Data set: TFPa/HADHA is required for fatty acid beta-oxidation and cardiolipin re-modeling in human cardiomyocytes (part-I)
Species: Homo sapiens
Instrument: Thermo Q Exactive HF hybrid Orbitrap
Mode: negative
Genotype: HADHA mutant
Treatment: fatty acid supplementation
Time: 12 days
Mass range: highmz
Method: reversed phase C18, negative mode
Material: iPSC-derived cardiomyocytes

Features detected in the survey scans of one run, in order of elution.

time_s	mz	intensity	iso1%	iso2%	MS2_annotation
317	1479.1278	1.0e6	95	48
317	1558.1209	2.2e6	100	52
317	1540.0748	1.1e6	96	47
317	1590.1052	4.6e5	98	55
317	1538.0776	2.3e5	82	-
317	1600.1223	1.9e5	113	-
317	1650.1682	1.9e5	96	-
318	1456.0744	7.0e5	82	-
318	1517.0780	4.7e5	51	18
318	1523.1829	2.3e5	77	-
318	1498.0648	8.6e6	94	49	C86H151N2O14P2-
318	1602.1669	1.3e6	97	52
318	1524.0893	7.0e5	88	-
318	1574.1360	6.4e5	100	78
318	1588.1604	2.9e5	81	-
318	1522.1074	1.7e5	-	-
319	1482.0915	8.3e6	94	47
320	1526.1383	8.3e6	91	46
320	1512.1221	1.7e6	85	41
320	1584.1369	2.8e5	107	57
321	1628.1834	7.2e5	103	53
321	1432.0758	2.2e5	87	43
321	1614.1689	1.7e5	94	54
322	1538.1382	1.1e6	87	45
322	1508.1063	9.4e5	98	50
322	1552.1539	4.5e6	95	47
322	1654.1997	4.0e5	95	57
322	1458.0894	3.1e5	96	43
322	1600.1484	2.0e5	86	-
322	1534.1193	1.8e5	-	-
322	1500.1010	1.8e5	-	-
323	1578.1684	1.8e7	96	49
323	1564.1535	2.7e6	91	46
323	1660.1725	1.7e5	-	-
325	1526.1170	3.3e6	97	50
325	1550.1178	4.4e5	86	-
325	1534.0886	3.2e5	94	47
325	1661.1745	1.7e5	-	-
326	1628.1834	2.2e6	103	-
326	1614.1679	4.3e5	90	-
326	1263.8292	1.5e5	77	-
327	1604.1826	2.5e6	91	47
327	1552.1330	1.2e6	96	54
327	1590.1690	5.2e5	96	55
327	1576.1323	2.8e5	111	-
327	1305.0543	1.2e6	-	-
327	1678.1999	3.9e5	109	-
327	1328.0515	1.7e5	81	-
328	1602.1471	6.7e5	98	-
329	1654.2001	1.8e6	106	60
329	1304.0509	1.3e6	-	-
329	1274.0409	4.4e5	88	39
329	1680.2118	3.9e5	91	49
329	1558.1203	2.9e5	98	-
329	1330.0665	7.7e6	88	40
329	1286.0407	5.9e6	86	39
329	1630.1983	3.1e6	97	51
329	1534.1212	1.1e6	93	53
329	1616.1843	7.9e5	100	55
329	1228.0202	6.3e5	81	33
329	1306.0574	5.1e5	31	7
329	1640.1853	4.4e5	95	56
329	1542.0892	4.0e5	101	52
329	1586.1173	3.7e5	99	52
329	1236.0247	2.1e5	71	40
330	1262.0404	1.2e6	80	33
331	1254.0358	4.2e6	81	36
331	1312.0558	4.0e5	92	44
331	1510.1054	5.8e5	95	46
331	1466.0573	3.5e5	93	52
332	1476.1023	8.1e5	93	43
332	1502.1170	2.2e6	95	46
332	1434.0549	1.8e6	87	41	C78H151N2O16P2-
332	1444.1246	7.9e5	92	45
332	1442.0587	2.1e5	93	-
332	1584.1212	1.7e5	87	-
333	1492.0744	4.9e5	91	-
333	1454.0568	2.1e5	90	76
334	1484.0700	2.7e6	92	-
334	1552.1312	2.1e6	99	52
334	1494.1416	5.2e5	99	51
334	1526.1158	5.1e5	88	-
334	1542.0879	3.8e5	98	52
334	1505.0720	2.1e5	94	66
335	1534.0851	1.2e7	94	49
335	1528.1292	6.6e5	79	32
335	1330.0663	6.4e5	82	40
335	1460.0720	4.8e5	-	-
335	1556.0613	3.8e5	106	-
335	1610.1352	2.1e5	83	45
335	1462.0777	2.0e5	32	-
336	1306.0627	2.7e5	62	25
336	1510.0863	8.2e6	92	47
336	1560.0996	1.2e6	99	53
336	1538.0985	7.1e5	26	-
336	1587.1320	2.5e5	53	18
338	1486.0860	3.0e6	88	43
338	1460.0963	5.3e5	100	49
338	1555.1464	4.8e5	37	-
338	1532.0665	3.8e5	97	-
338	1508.0655	2.1e5	86	-
339	1538.1484	2.9e5	76	-
340	1544.1056	2.5e5	97	-
340	1516.0680	1.9e5	94	-
340	1494.0908	2.4e6	93	46
340	1518.0888	9.2e5	89	-
340	1468.0762	5.2e5	90	-
340	1536.1344	2.9e5	96	-
340	1547.1648	2.4e5	56	21
340	1570.1267	2.2e5	105	-
340	1524.0694	5.1e5	101	-
341	1502.0958	1.7e7	95	48
341	1526.0883	9.8e5	86	-
341	1572.1708	2.2e5	84	44
341	1397.0834	1.9e5	94	50
342	1476.0802	1.2e6	90	43
342	1287.0723	1.9e6	89	42
342	1586.1532	1.9e5	100	-
343	1562.1526	2.0e6	97	52
343	1290.0728	1.5e6	79	34
343	1470.1292	1.1e6	81	39
343	1544.1363	3.9e5	101	-
343	1528.1108	3.3e6	93	49
343	1520.0997	6.7e5	83	-
343	1315.0834	1.7e5	-	-
344	1531.1236	5.5e5	-	-
344	1313.0879	2.8e5	99	-
344	1496.1450	1.1e6	93	47
344	1316.0870	3.4e5	78	41
344	1550.0908	1.8e5	102	83
345	1554.1265	1.8e6	99	53
345	1588.1683	9.6e5	101	58
345	1616.2146	3.0e5	101	52
345	1602.2074	1.5e5	93	-
345	1522.1602	1.4e6	99	-
345	1577.1059	1.6e5	75	-
346	1514.1528	1.5e5	-	-
346	1524.1659	7.0e5	38	14
346	1550.2073	2.2e5	101	50
346	1576.1028	1.6e5	-	-
347	1420.1134	1.5e5	84	43
347	1499.1583	2.8e5	42	12
347	1328.0874	1.0e6	91	42
347	1289.8465	9.5e5	-	-
347	1614.1856	3.1e5	98	-
347	1226.0414	2.5e5	84	39
347	1512.1372	1.5e5	-	-
348	1290.8496	6.9e5	42	-
348	1570.1213	3.1e5	80	62
348	1446.1302	2.7e5	92	47
348	1345.8336	2.7e5	72	34
348	1630.1787	1.7e5	96	67
348	1376.0485	1.6e5	82	39
349	1538.1534	5.0e5	97	51
349	1263.8312	9.8e6	75	31
349	1252.0567	2.3e6	84	34
349	1494.0902	1.5e6	92	47
349	1344.0819	6.3e5	87	47
349	1586.1149	3.1e5	98	-
349	1562.1158	2.6e5	99	54
349	1965.3636	2.4e5	123	82
349	1424.0460	2.4e5	103	73
349	1516.0693	1.8e5	97	66
351	1402.0640	1.8e6	88	40	C78H151N2O14P2-
351	1470.0901	7.4e5	101	47
351	1320.0820	3.0e5	99	38
351	1240.0563	1.6e5	88	39
351	1302.0719	3.4e6	87	40
351	1544.1049	1.5e6	95	63
351	1474.0601	3.3e5	109	64
351	1290.0719	2.6e5	100	46
351	1452.0809	6.5e6	87	45
352	1542.0856	1.4e5	-	-
353	1502.0962	1.1e7	95	49
353	1520.1053	1.9e6	95	49
353	1524.0729	4.7e5	97	54
353	1397.0828	1.6e5	104	71
353	1528.1103	2.5e6	94	56
353	1428.0800	4.4e5	86	43
353	1478.0965	2.7e6	-	-
353	1480.1028	1.2e6	40	15
354	1588.1681	1.5e6	101	55
354	1479.1000	2.5e6	-	-
354	1509.1765	6.2e5	98	66
354	1591.1793	3.8e5	39	12
354	1562.1496	2.8e5	95	-
354	1554.1225	2.5e5	100	54
354	1500.0764	1.8e5	93	-
354	1547.1209	6.3e5	52	19
354	1614.1839	3.8e5	107	56
354	1535.1919	3.1e5	102	55
355	1564.1662	6.2e5	83	43
355	1573.1386	1.5e5	56	-
355	1523.1175	3.1e5	38	-
355	1485.1767	2.7e5	91	53
355	1632.1973	2.2e5	108	-
356	1553.2035	1.4e5	-	-
356	1658.2308	2.5e5	97	51
356	1488.1373	5.9e5	95	50
356	1512.1344	4.4e5	97	-
356	1579.2364	2.1e5	100	52
357	1462.1196	1.5e5	94	104
358	1568.1857	6.1e5	94	46
358	1514.1491	3.7e5	75	-
358	1608.2164	8.3e5	99	54
358	1594.2017	4.3e5	98	50
359	1631.2710	2.0e5	98	53
359	1516.1615	1.4e5	40	-
360	1556.1641	1.3e6	95	50
360	1546.1207	1.7e5	86	-
361	1605.2315	5.8e5	105	58
361	1522.1221	3.3e5	90	58
361	1657.2850	2.2e5	102	60
362	1590.1479	2.9e6	101	54
363	1582.1801	5.6e6	99	50
363	1634.2308	1.6e6	99	53
363	1564.1323	1.0e6	101	55
363	1609.1983	7.8e5	60	27
363	1620.2152	7.8e5	97	51
363	1660.2464	3.7e5	97	57
363	1664.1797	2.9e5	104	59
363	1548.1347	2.7e5	89	43
363	1612.1179	2.2e5	107	66
363	1616.1620	1.8e5	105	53
365	1646.2373	1.7e5	100	-
365	1514.1164	4.3e5	96	49
365	1488.1005	1.4e5	98	-
365	1506.1488	7.4e5	95	45
365	1572.1371	1.7e5	92	76
366	1438.0865	3.6e5	86	43
366	1534.1780	1.6e5	36	-
367	1496.1064	4.2e5	92	-
368	1486.0832	1.4e5	86	-
368	1472.1072	4.0e5	86	42
368	1284.0829	1.5e5	82	37
368	1464.1019	5.3e5	92	42
368	1530.1216	3.7e5	84	-
369	1549.1401	1.7e5	-	-
369	1542.1751	1.5e5	68	25
369	1540.1294	2.8e5	92	-
370	1498.1227	4.6e6	94	43
370	1506.1251	1.2e6	93	40
370	1318.1030	9.9e5	90	40
370	1520.1017	6.1e5	97	-
370	1555.2175	2.2e5	94	45
370	1568.1938	1.9e5	62	-
370	1528.1084	1.6e5	95	-
370	1310.0982	1.6e6	88	38
370	1490.1181	5.2e6	93	45
371	1509.1885	3.0e5	60	20
371	1527.2006	2.1e5	-	-
371	1502.1870	2.5e5	42	9
371	1494.1313	2.0e5	-	-
371	1535.2095	1.5e5	47	18
372	1516.1314	8.3e5	98	49
372	1512.0982	6.9e5	89	-
372	1395.8730	4.8e5	81	37
372	1335.8517	1.0e6	79	35
373	1524.1369	1.5e6	89	43
373	1532.1525	4.7e5	95	-
373	1566.1491	3.9e5	96	52
373	1371.8277	2.3e5	102	78
373	1381.8569	1.6e5	74	-
373	1309.8366	6.5e5	77	34
373	1546.1189	4.0e5	90	59
373	1550.1511	3.2e5	89	41
373	1369.8574	3.2e5	76	-
373	1345.8126	1.8e5	83	62
373	1538.1128	1.7e5	94	-
373	1584.1964	1.6e5	93	-
374	1600.1681	1.9e5	100	51
378	1586.2390	2.1e5	107	-
379	1574.1493	3.1e5	90	100
379	1535.1582	2.2e5	-	-
380	1572.1339	1.5e5	91	-
380	1558.1586	5.6e6	100	53
380	1580.1391	1.3e6	102	57
380	1532.1433	6.6e5	96	58
380	1550.1532	5.8e5	98	52
380	1554.1202	1.6e5	101	-
381	1526.1929	3.5e5	98	49
382	1618.2172	5.7e5	104	55
382	1343.1351	3.0e5	91	44
383	1291.8632	2.7e5	79	-
386	1484.1423	1.4e5	83	40
387	1432.1132	1.8e5	89	42
387	1510.1581	3.1e5	90	42
387	1532.1402	2.0e5	83	-
388	1508.1412	1.4e5	-	-
388	1458.1286	6.2e5	90	44
388	1480.1099	3.3e5	90	52
389	1549.1392	5.6e5	54	-
389	1578.1800	1.6e5	-	-
390	1548.1356	5.8e5	-	-
390	1526.1546	1.4e6	96	49
390	1594.1795	1.2e6	100	53
390	1616.1613	4.8e5	99	53
390	1602.1839	2.8e5	99	55
390	1552.1669	2.2e5	97	49
390	1576.1674	2.1e5	88	-
390	1534.1549	1.7e5	94	51
392	1609.2637	2.6e6	103	57
392	1541.2377	8.5e5	95	54
392	1617.2683	3.1e5	109	58
392	1624.2637	2.6e5	99	52
392	1691.2658	2.3e5	108	63
392	1591.2531	2.0e5	106	72
392	1557.2451	1.5e5	62	-
393	1673.3620	3.8e5	-	-
393	1753.3585	3.6e5	59	-
393	1567.2526	3.0e5	-	-
393	1766.3706	2.7e5	103	66
393	1583.2503	1.7e5	90	48
393	1635.2975	1.6e5	104	56
393	1684.3686	2.7e6	111	65
393	1670.3529	1.4e6	108	63
393	1752.3554	3.1e5	-	-
393	1568.2562	2.9e5	-	-
395	1658.3541	8.9e5	105	66
395	1569.2598	1.5e5	-	-
395	1644.3394	4.6e5	105	60
396	1661.3338	4.0e5	75	41
408	1595.2823	2.8e5	89	51
408	1582.2706	2.2e5	112	49
408	1584.1706	2.0e5	104	55
408	1564.1969	1.5e5	-	-
408	1580.2007	1.4e5	97	-
409	1590.2678	1.5e6	106	57
409	1562.1906	3.6e5	102	-
409	1608.2773	2.4e5	96	52
409	1672.2710	1.9e5	111	65
410	1564.2531	2.9e5	114	57
410	1618.3484	2.3e5	106	59
410	1337.8691	6.7e5	77	33
410	1397.8911	2.9e5	79	37
410	1373.8457	1.5e5	77	-
434	1688.4030	4.2e5	108	67
434	1674.3864	2.6e5	109	63
448	1330.2142	2.0e5	94	76
479	1369.9209	1.5e5	84	39
482	1417.9183	3.9e5	88	53
483	1395.9357	1.2e6	86	40
484	1446.9509	4.9e5	-	-
485	1496.9603	1.4e5	-	-
486	1422.9540	7.3e6	-	-
486	1443.9318	2.3e6	87	50
486	1473.9704	1.3e6	35	9
486	1424.9599	1.1e6	-	-
486	1493.9465	9.1e5	90	44
486	1525.9364	2.7e5	92	-
486	1501.8901	2.4e5	90	67
488	1421.9505	8.5e6	-	-
488	1423.9568	3.4e6	-	-
488	1472.9640	3.1e6	-	-
488	1528.9062	5.0e5	-	-
488	1425.9630	3.2e5	-	-
488	1538.9395	3.5e5	-	-
489	1628.9409	1.9e5	-	-
489	1449.7550	1.5e5	-	-
490	1447.9649	6.6e7	90	43
490	1448.1786	4.6e5	90	35
490	1548.9020	2.1e5	74	43
490	1619.9396	2.0e5	87	-
490	1537.9303	3.6e5	-	-
490	1532.9402	2.6e5	89	48
490	1485.9154	2.6e5	83	54
490	1448.2400	1.7e5	202	-
490	1539.9374	1.6e5	-	-
490	1469.9457	1.1e7	89	49
490	1545.9319	5.2e5	92	39
490	1447.7518	4.2e5	81	-
490	1529.9045	3.7e5	59	-
491	1551.9492	9.8e5	93	55
491	1554.9276	4.8e5	70	-
491	1491.9284	3.1e5	85	-
491	1633.9589	1.8e5	105	63
491	1627.9428	1.7e5	-	-
491	1468.4437	1.6e5	-	-
492	1527.9063	4.8e5	-	-
493	1556.9291	1.6e5	-	-
496	1473.9813	7.4e6	91	45
496	1495.9624	2.3e6	92	51
496	1578.9710	2.5e5	-	-
496	1581.9452	1.5e5	-	-
497	1577.9690	2.7e5	-	-
497	1580.9443	2.1e5	-	-
497	1579.9679	1.8e5	-	-
498	1435.9677	1.6e5	90	42
499	1371.9341	4.9e5	82	36
499	1393.9157	1.5e5	87	-
502	1397.9498	3.1e6	84	40
502	1499.9957	1.6e6	92	44
502	1419.9323	1.0e6	86	-
502	1521.9800	5.4e5	94	54
505	1474.9821	3.4e6	-	-
505	1495.9625	1.1e6	92	-
505	1504.9087	2.6e5	80	-
506	1503.9063	2.9e5	-	-
506	1513.9334	1.7e5	78	-
506	1423.9660	1.3e7	88	41
